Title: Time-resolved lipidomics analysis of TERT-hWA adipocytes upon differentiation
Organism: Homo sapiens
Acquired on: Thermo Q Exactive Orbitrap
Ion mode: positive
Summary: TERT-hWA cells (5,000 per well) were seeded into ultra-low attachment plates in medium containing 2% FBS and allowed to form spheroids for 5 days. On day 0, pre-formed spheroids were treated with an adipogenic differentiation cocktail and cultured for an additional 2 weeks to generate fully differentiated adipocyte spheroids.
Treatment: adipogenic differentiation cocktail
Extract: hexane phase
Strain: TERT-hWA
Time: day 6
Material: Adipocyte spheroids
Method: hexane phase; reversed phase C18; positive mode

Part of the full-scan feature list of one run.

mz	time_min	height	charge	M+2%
273.1390	25.27	5.3e4	-	-
391.3113	25.27	4.8e4	-	-
563.8224	25.31	5.8e4	-	-
628.1942	25.31	5.3e4	-	-
441.2108	25.31	5.1e4	-	-
258.2068	25.31	4.8e4	-	-
460.3062	25.31	4.7e4	-	-
988.9283	25.36	1.5e5	1	-
993.8839	25.36	9.3e4	1	-
736.5443	25.36	4.3e4	-	-
601.4721	25.40	5.7e4	-	-
524.3961	25.40	5.2e4	-	-
409.9182	25.40	4.4e4	-	-
454.2935	25.45	7.1e4	-	-
399.2499	25.45	6.5e4	-	-
305.2457	25.45	6.2e4	-	-
328.2485	25.45	5.4e4	-	-
392.2288	25.49	5.8e4	-	-
384.3474	25.49	5.2e4	-	-
585.4774	25.49	4.7e4	-	-
751.5632	25.49	4.6e4	-	-
252.0507	25.53	6.3e4	-	-
555.1773	25.53	5.6e4	-	-
962.9121	25.58	7.5e4	1	-
538.8006	25.58	6.2e4	-	-
316.2122	25.58	4.9e4	-	-
297.2056	25.62	4.3e4	-	-
300.1138	25.67	5.1e4	-	-
298.2460	25.71	5.8e4	-	-
300.2170	25.71	5.4e4	-	-
341.2671	25.76	4.5e4	-	-
585.4500	25.80	5.4e4	-	-
326.2544	25.80	5.3e4	-	-
305.1722	25.80	5.3e4	-	-
513.3718	25.84	1.1e5	-	-
462.1472	25.84	7.1e4	-	-
290.1962	25.84	5.6e4	-	-
325.2213	25.84	4.7e4	-	-
520.4374	25.89	5.4e4	-	-
429.8442	25.89	4.2e4	-	-
337.1626	25.93	6.9e4	-	-
283.1755	25.93	5.9e4	-	-
274.1716	25.93	5.5e4	-	-
387.1359	25.98	4.2e4	-	-
323.1827	26.06	4.9e4	-	-
268.1993	26.11	4.4e4	-	-
463.1317	26.16	5.5e4	-	-
286.1653	26.16	4.6e4	-	-
339.1784	26.20	5.5e4	-	-
478.9276	26.20	5.3e4	-	-
346.0319	26.20	4.9e4	-	-
327.3820	26.24	5.2e4	-	-
353.1940	26.29	5.9e4	-	-
257.1749	26.29	5.2e4	-	-
688.5219	26.29	5.1e4	-	-
389.1123	26.33	5.8e4	-	-
357.2039	26.33	4.5e4	-	-
604.7909	26.38	5.2e4	-	-
330.1915	26.38	5.0e4	-	-
301.9884	26.38	4.9e4	-	-
360.2374	26.38	4.8e4	-	-
359.2056	26.38	4.8e4	-	-
277.9106	26.42	5.5e4	-	-
556.9443	26.42	4.9e4	-	-
594.6025	26.47	7.1e4	-	-
680.8673	26.47	5.9e4	-	-
291.1568	26.51	4.8e4	-	-
371.8853	26.51	4.7e4	-	-
310.2007	26.55	6.0e4	-	-
336.2384	26.55	4.9e4	-	-
441.2107	26.60	7.1e4	-	-
422.3269	26.64	1.4e5	-	-
300.2170	26.64	5.8e4	-	-
701.2562	26.69	7.6e4	-	-
353.2302	26.69	5.4e4	-	-
439.8724	26.69	5.4e4	-	-
563.8223	26.69	4.7e4	-	-
606.7880	26.69	4.6e4	-	-
409.9184	26.73	5.5e4	-	-
670.8382	26.77	6.2e4	-	-
329.2110	26.77	5.7e4	-	-
404.2076	26.77	5.5e4	-	-
278.1602	26.77	4.9e4	-	-
257.2114	26.77	4.7e4	-	-
560.4237	26.82	5.6e4	-	-
364.2572	26.82	4.9e4	-	-
325.2925	26.82	4.6e4	-	-
311.2948	26.86	6.8e4	-	-
400.8847	26.86	5.4e4	-	-
313.2739	26.91	1.2e5	-	-
317.3054	26.91	1.1e5	-	-
332.2798	26.91	9.1e4	-	-
290.2774	26.91	5.6e4	-	-
328.2484	26.91	5.0e4	-	-
252.1890	26.95	1.1e5	-	-
562.5207	26.95	8.7e4	-	-
315.1500	26.95	7.8e4	-	-
832.2419	26.95	7.4e4	1	-
774.2745	26.95	6.8e4	-	-
456.2304	26.95	6.3e4	-	-
